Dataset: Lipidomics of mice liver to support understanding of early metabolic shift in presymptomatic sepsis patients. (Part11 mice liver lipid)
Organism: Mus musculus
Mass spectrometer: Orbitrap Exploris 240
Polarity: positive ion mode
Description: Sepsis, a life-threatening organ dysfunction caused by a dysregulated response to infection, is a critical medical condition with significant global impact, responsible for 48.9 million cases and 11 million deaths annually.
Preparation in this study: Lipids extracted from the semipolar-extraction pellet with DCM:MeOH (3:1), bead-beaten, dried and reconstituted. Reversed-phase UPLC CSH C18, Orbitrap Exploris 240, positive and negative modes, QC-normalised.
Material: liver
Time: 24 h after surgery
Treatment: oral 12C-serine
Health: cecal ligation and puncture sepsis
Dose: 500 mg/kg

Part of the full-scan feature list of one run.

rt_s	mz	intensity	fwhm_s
627	654.333	2.3e5	7
627	311.258	2.1e5	9
627	771.632	1.1e6	8
627	628.537	6.4e5	7
627	843.648	6.4e5	8
627	827.629	5.5e5	8
627	789.034	3.6e5	10
627	337.274	3.1e5	10
627	570.456	3.1e5	14
627	227.450	3.1e5	12
627	1204.776	2.2e5	6
628	787.528	1.7e6	10
628	1182.792	9.5e5	10
628	591.499	5.0e5	9
628	1020.220	3.8e5	11
628	778.586	3.2e5	8
628	837.530	2.6e5	14
628	404.256	1.9e5	11
629	852.507	1.5e6	15
629	740.558	2.8e5	16
629	223.064	1.9e5	15
629	769.483	1.1e6	11
629	768.673	9.6e5	9
629	203.086	9.6e5	12
629	1172.804	5.5e5	8
629	359.029	2.6e5	11
629	963.250	2.6e5	10
629	611.534	2.4e5	7
629	470.368	2.4e5	12
629	829.498	2.4e5	12
630	788.029	1.6e6	10
630	627.533	1.1e6	8
630	808.509	7.5e5	9
630	1040.334	7.1e5	13
630	331.248	4.0e5	14
630	836.530	3.6e5	16
630	523.450	3.2e5	7
630	299.062	2.8e5	8
630	1185.297	2.1e5	7
631	812.518	1.3e6	18
